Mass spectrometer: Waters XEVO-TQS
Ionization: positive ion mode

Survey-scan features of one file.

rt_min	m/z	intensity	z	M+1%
3.69	342.117	1.8e6	-	-
3.69	422.392	1.7e6	-	-
3.69	422.200	1.7e6	-	-
3.69	255.054	1.4e6	-	-
3.69	136.040	1.2e6	-	-
3.69	150.125	9.8e5	-	-
3.74	348.327	4.9e6	-	-
3.74	422.008	2.2e6	-	-
3.74	356.969	2.0e6	-	-
3.74	428.921	1.7e6	-	-
3.74	348.903	1.6e6	-	-
3.74	343.590	1.4e6	-	-
3.74	138.728	1.4e6	-	-
3.74	339.429	1.4e6	-	-
3.74	344.870	1.3e6	-	-
3.74	343.334	1.1e6	-	-
3.80	272.147	2.3e6	-	-
3.80	341.669	2.3e6	-	-
3.80	394.930	2.3e6	-	-
3.80	269.074	2.2e6	-	-
3.80	341.605	2.0e6	-	-
3.80	305.052	1.8e6	-	-
3.80	344.742	1.5e6	-	-
3.80	361.450	1.5e6	-	-
3.80	344.038	1.4e6	-	-
3.80	369.900	1.4e6	-	-
3.80	344.806	1.4e6	-	-
3.80	269.010	1.1e6	-	-
3.80	368.172	9.9e5	-	-
3.89	343.910	1.4e6	-	-
3.89	394.610	1.3e6	-	-
3.89	343.398	1.3e6	-	-
3.89	340.133	1.1e6	-	-
3.89	343.526	9.7e5	-	-
3.94	394.866	2.4e6	-	-
3.94	395.186	2.3e6	-	-
3.94	119.329	1.8e6	-	-
3.94	343.782	1.8e6	-	-
3.94	361.322	1.7e6	-	-
3.94	343.974	1.6e6	-	-
3.94	271.571	1.4e6	-	-
3.94	361.578	1.3e6	-	-
3.94	254.990	1.0e6	-	-
3.99	422.072	2.3e6	-	-
3.99	395.250	2.2e6	-	-
3.99	343.718	1.4e6	-	-
3.99	138.857	1.3e6	-	-
3.99	341.349	1.1e6	-	-
4.04	339.749	2.2e6	-	-
4.04	199.101	1.2e6	-	-
4.04	305.628	9.6e5	-	-
4.10	344.102	1.7e6	-	-
4.10	344.934	1.4e6	-	-
4.10	139.305	1.1e6	-	-
4.10	179.959	1.0e6	-	-
4.15	279.381	1.9e6	-	-
4.15	421.688	1.6e6	-	-
4.15	139.177	1.0e6	-	-
4.26	395.122	2.3e6	-	-
4.26	304.860	1.5e6	-	-
4.26	356.649	1.4e6	-	-
4.26	278.613	1.4e6	-	-
4.26	270.354	1.3e6	-	-
4.26	272.275	1.2e6	-	-
4.26	366.955	1.1e6	-	-
4.26	431.098	9.7e5	-	-
4.31	422.136	2.1e6	-	-
4.31	421.944	1.8e6	-	-
4.31	233.864	1.3e6	-	-
4.31	234.120	1.0e6	-	-
4.31	336.932	9.9e5	-	-
4.31	235.976	9.7e5	-	-
4.31	250.381	8.9e5	-	-
4.36	268.882	2.5e6	-	-
4.36	343.846	1.4e6	-	-
4.36	359.274	9.9e5	-	-
4.41	395.314	2.1e6	-	-
4.41	271.635	1.4e6	-	-
4.41	180.151	1.3e6	-	-
4.41	181.815	1.2e6	-	-
4.41	344.230	1.1e6	-	-
4.47	342.053	2.0e6	-	-
4.47	147.244	1.6e6	-	-
4.47	342.117	1.5e6	-	-
4.47	234.056	1.3e6	-	-
4.47	254.862	1.2e6	-	-
4.47	342.886	9.4e5	-	-
4.47	97.817	8.7e5	-	-
4.52	179.447	2.3e6	-	-
4.52	422.328	1.8e6	-	-
4.52	251.341	1.5e6	-	-
4.52	430.906	9.6e5	-	-
4.57	254.990	1.1e6	-	-
4.57	271.891	1.1e6	-	-
4.57	347.559	1.0e6	-	-
4.57	199.613	7.9e5	-	-
4.62	367.019	1.4e6	-	-
4.62	179.895	1.3e6	-	-
4.62	199.997	9.2e5	-	-
4.68	394.802	2.6e6	-	-
4.68	343.526	1.5e6	-	-
4.73	466.177	1.2e6	-	-
4.73	233.608	1.0e6	-	-
4.73	157.679	8.9e5	-	-
4.78	357.097	2.2e6	-	-
4.78	429.113	8.8e5	-	-
4.84	493.190	1.1e6	-	-
4.84	272.275	8.2e5	-	-
4.89	342.181	1.3e6	-	-
4.89	421.752	1.3e6	-	-
4.94	150.125	1.3e6	-	-
4.94	235.784	1.1e6	-	-
4.94	198.717	8.5e5	-	-
4.99	155.951	1.3e6	-	-
4.99	268.818	7.9e5	-	-
5.05	255.118	1.8e6	-	-
5.05	158.063	1.7e6	-	-
5.05	182.776	1.3e6	-	-
5.05	268.882	1.1e6	-	-
5.10	341.797	2.3e6	-	-
5.10	166.770	1.3e6	-	-
5.10	268.690	1.0e6	-	-
5.10	166.066	1.0e6	-	-
5.10	269.394	7.0e5	-	-
5.15	118.881	2.3e6	-	-
5.15	421.688	9.0e5	-	-
5.15	142.058	8.5e5	-	-
5.15	156.143	6.8e5	-	-
5.20	180.087	1.8e6	-	-
5.20	167.154	1.5e6	-	-
5.20	279.317	1.3e6	-	-
5.20	150.189	1.1e6	-	-
5.20	360.874	1.1e6	-	-
5.20	235.720	9.7e5	-	-
5.26	166.130	1.2e6	-	-
5.26	184.056	1.1e6	-	-
5.26	182.584	1.1e6	-	-
5.31	165.042	4.5e6	-	-
5.31	123.939	2.9e6	-	-
5.31	278.805	2.2e6	-	-
5.31	183.224	1.7e6	-	-
5.31	183.800	1.6e6	-	-
5.31	164.529	1.2e6	-	-
5.31	269.010	9.9e5	-	-
5.31	157.743	9.1e5	-	-
5.31	182.199	8.9e5	-	-
5.31	165.746	8.8e5	-	-
5.31	125.028	7.6e5	-	-
5.36	164.978	4.9e6	-	-
5.36	164.850	4.2e6	-	-
5.36	164.658	3.5e6	-	-
5.36	124.067	2.9e6	-	-
5.36	164.593	2.8e6	-	-
5.36	123.875	2.7e6	-	-
5.36	123.811	2.4e6	-	-
5.36	183.032	2.3e6	-	-
5.36	124.323	1.9e6	-	-
5.36	166.194	1.7e6	-	-
5.36	123.619	1.4e6	-	-
5.36	183.928	1.3e6	-	-
5.36	165.874	1.3e6	-	-
5.36	183.288	1.2e6	-	-
5.36	141.930	1.0e6	-	-
5.36	183.736	1.0e6	-	-
5.36	183.864	9.7e5	-	-
5.36	269.074	8.6e5	-	-
5.36	165.618	6.5e5	-	-
5.42	164.914	4.4e6	-	-
5.42	165.170	4.1e6	-	-
5.42	268.946	2.5e6	-	-
5.42	183.160	2.4e6	-	-
5.42	165.938	1.8e6	-	-
5.42	183.096	1.8e6	-	-
5.42	184.184	1.5e6	-	-
5.42	366.955	1.2e6	-	-
5.42	182.648	1.1e6	-	-
5.42	279.445	1.1e6	-	-
5.42	122.851	1.0e6	-	-
5.42	183.992	9.5e5	-	-
5.42	141.802	9.5e5	-	-
5.42	356.905	9.4e5	-	-
5.42	466.369	9.0e5	-	-
5.47	165.234	4.2e6	-	-
5.47	124.259	2.5e6	-	-
5.47	165.426	1.7e6	-	-
5.47	125.156	1.6e6	-	-
5.47	167.026	1.5e6	-	-
5.47	422.264	1.3e6	-	-
5.47	343.334	1.2e6	-	-
5.47	165.810	1.0e6	-	-
5.47	233.864	9.8e5	-	-
5.47	122.787	8.5e5	-	-
5.47	146.539	7.8e5	-	-
5.47	166.706	7.4e5	-	-
5.47	645.214	6.4e5	-	-
5.52	165.298	3.0e6	-	-
5.52	182.904	1.5e6	-	-
5.52	166.002	1.2e6	-	-
5.52	166.258	1.2e6	-	-
5.57	184.120	1.4e6	-	-
5.63	182.968	2.1e6	-	-
5.63	184.248	1.5e6	-	-
5.73	255.118	2.9e6	-	-
5.73	143.850	1.7e6	-	-
5.79	97.625	4.7e6	-	-
5.79	214.146	4.5e6	-	-
5.79	198.781	4.3e6	-	-
5.79	164.722	3.7e6	-	-
5.79	141.033	3.2e6	-	-
5.79	278.997	3.0e6	-	-
5.79	158.383	3.0e6	-	-
5.79	171.700	2.8e6	-	-
5.79	172.084	2.6e6	-	-
5.79	181.495	2.6e6	-	-
5.79	141.097	2.5e6	-	-
5.79	157.487	2.5e6	-	-
5.79	182.840	2.0e6	-	-
5.79	316.063	1.7e6	-	-
5.79	182.199	1.7e6	-	-
5.79	143.914	1.4e6	-	-
5.79	141.994	1.2e6	-	-
5.79	142.122	1.1e6	-	-
5.84	97.689	5.2e6	-	-
5.84	157.551	5.1e6	-	-
5.84	255.694	5.1e6	-	-
5.84	256.590	5.0e6	-	-
5.84	199.677	5.0e6	-	-
5.84	213.890	4.9e6	-	-
5.84	214.018	4.6e6	-	-
5.84	256.655	4.1e6	-	-
5.84	213.954	3.8e6	-	-
5.84	257.231	3.8e6	-	-
5.84	256.462	3.7e6	-	-
5.84	198.653	3.6e6	-	-
5.84	255.566	3.5e6	-	-
5.84	199.357	3.5e6	-	-
5.84	141.225	3.4e6	-	-
5.84	138.536	3.3e6	-	-
5.84	140.841	3.3e6	-	-
5.84	97.561	3.1e6	-	-
5.84	214.978	2.9e6	-	-
5.84	252.621	2.8e6	-	-
5.84	181.751	2.7e6	-	-
5.84	199.485	2.7e6	-	-
5.84	171.572	2.7e6	-	-
5.84	140.649	2.6e6	-	-
5.84	181.879	2.5e6	-	-
5.84	414.838	2.4e6	-	-
5.84	99.162	2.4e6	-	-
5.84	141.289	2.4e6	-	-
5.84	143.978	2.1e6	-	-
5.84	254.670	2.1e6	-	-
5.84	140.585	2.1e6	-	-
5.84	179.959	2.1e6	-	-
5.84	181.943	2.0e6	-	-
5.84	172.212	2.0e6	-	-
5.84	338.853	2.0e6	-	-
5.84	158.896	1.9e6	-	-
5.84	372.845	1.8e6	-	-
5.84	172.276	1.8e6	-	-
5.84	251.277	1.6e6	-	-
5.84	330.915	1.6e6	-	-
5.84	414.518	1.5e6	-	-
5.84	159.088	1.5e6	-	-
5.84	142.186	1.5e6	-	-
5.84	357.097	1.4e6	-	-
5.84	143.786	1.4e6	-	-
5.84	296.666	1.4e6	-	-
5.84	215.042	1.4e6	-	-
5.84	268.818	1.3e6	-	-
5.84	296.986	1.3e6	-	-
5.84	255.054	1.3e6	-	-
5.84	213.441	1.3e6	-	-
5.84	184.888	1.3e6	-	-
5.84	233.928	1.2e6	-	-
5.84	268.370	1.2e6	-	-
5.84	282.006	1.2e6	-	-
5.84	180.215	1.2e6	-	-
5.84	198.525	1.2e6	-	-
5.84	181.623	1.1e6	-	-
5.84	414.390	1.0e6	-	-
5.89	255.630	5.1e6	-	-
5.89	198.717	5.1e6	-	-
5.89	256.526	5.1e6	-	-
5.89	198.973	4.9e6	-	-
5.89	199.229	4.9e6	-	-
5.89	257.103	4.6e6	-	-
5.89	256.783	4.6e6	-	-
5.89	298.266	4.5e6	-	-
5.89	256.847	4.5e6	-	-
5.89	199.613	4.4e6	-	-
5.89	98.266	4.3e6	-	-
5.89	257.039	4.2e6	-	-
5.89	256.718	4.2e6	-	-
5.89	256.206	4.1e6	-	-
5.89	213.762	3.9e6	-	-
5.89	213.826	3.9e6	-	-
5.89	200.381	3.8e6	-	-
5.89	297.498	3.7e6	-	-
5.89	140.969	3.7e6	-	-
5.89	256.270	3.3e6	-	-
5.89	180.471	3.2e6	-	-
5.89	297.434	3.2e6	-	-
5.89	140.777	3.0e6	-	-
5.89	171.636	2.9e6	-	-
5.89	171.828	2.9e6	-	-
5.89	214.274	2.9e6	-	-
5.89	163.889	2.8e6	-	-
5.89	171.892	2.6e6	-	-
5.89	139.369	2.6e6	-	-
5.89	373.037	2.5e6	-	-
5.89	140.713	2.5e6	-	-
5.89	372.653	2.3e6	-	-
5.89	158.832	2.3e6	-	-
5.89	98.330	2.3e6	-	-
5.89	182.071	2.3e6	-	-
5.89	372.973	2.2e6	-	-
5.89	181.687	2.1e6	-	-
5.89	254.990	2.0e6	-	-
5.89	254.798	1.9e6	-	-
5.89	158.768	1.9e6	-	-
5.89	414.646	1.9e6	-	-
5.89	414.902	1.8e6	-	-
5.89	199.421	1.8e6	-	-
5.89	315.807	1.7e6	-	-
5.89	181.815	1.6e6	-	-
5.89	215.106	1.6e6	-	-
5.89	214.786	1.5e6	-	-
5.89	331.107	1.4e6	-	-
5.89	414.454	1.4e6	-	-
5.89	372.909	1.4e6	-	-
5.89	254.734	1.3e6	-	-
5.89	142.058	1.3e6	-	-
5.89	330.659	1.2e6	-	-
5.89	217.731	1.1e6	-	-
5.89	330.787	1.1e6	-	-
5.89	163.569	1.1e6	-	-
5.94	256.078	4.5e6	-	-
5.94	139.241	4.5e6	-	-
5.94	213.698	3.8e6	-	-
5.94	214.210	3.7e6	-	-
5.94	140.457	3.6e6	-	-
5.94	140.905	3.3e6	-	-
5.94	198.589	3.2e6	-	-
5.94	171.956	3.2e6	-	-
5.94	182.135	2.5e6	-	-
5.94	172.020	2.3e6	-	-
5.94	182.007	2.2e6	-	-
5.94	372.589	2.0e6	-	-
5.94	254.926	1.9e6	-	-
5.94	144.106	1.9e6	-	-
5.94	415.094	1.8e6	-	-
5.94	182.263	1.8e6	-	-
5.94	214.722	1.7e6	-	-
5.94	414.966	1.6e6	-	-
5.94	141.353	1.5e6	-	-
5.94	172.724	1.4e6	-	-
5.94	217.795	1.4e6	-	-
5.94	298.458	1.4e6	-	-
5.94	143.722	1.3e6	-	-
5.94	298.650	1.3e6	-	-
5.94	144.234	1.3e6	-	-
5.94	214.594	1.2e6	-	-
5.94	234.184	1.2e6	-	-
5.94	179.831	1.1e6	-	-
6.00	138.664	4.9e6	-	-
6.00	199.293	4.1e6	-	-
6.00	257.167	3.8e6	-	-
6.00	139.433	3.1e6	-	-
6.00	213.634	3.0e6	-	-
6.00	255.502	2.9e6	-	-
6.00	213.570	2.7e6	-	-
6.00	257.295	2.6e6	-	-
6.00	171.764	2.6e6	-	-
6.00	158.447	2.2e6	-	-
6.00	254.606	2.0e6	-	-
6.00	279.317	1.9e6	-	-
6.00	181.559	1.7e6	-	-
6.00	298.970	1.7e6	-	-
6.00	158.960	1.6e6	-	-
6.00	159.024	1.6e6	-	-
6.00	331.043	1.3e6	-	-
6.00	338.789	1.2e6	-	-
6.00	213.057	1.1e6	-	-
6.05	172.148	2.2e6	-	-
6.05	256.398	1.8e6	-	-
6.05	255.438	1.7e6	-	-
6.05	180.151	1.2e6	-	-
6.10	184.760	9.4e5	-	-
6.15	199.549	3.4e6	-	-
6.15	278.741	1.3e6	-	-
6.21	118.881	1.7e6	-	-
6.26	394.738	1.2e6	-	-
6.26	164.337	1.2e6	-	-
6.26	268.946	9.4e5	-	-
6.31	145.259	1.5e6	-	-
6.31	181.623	5.9e5	-	-
6.37	119.265	1.4e6	-	-
6.37	150.125	1.2e6	-	-
6.37	421.880	9.9e5	-	-
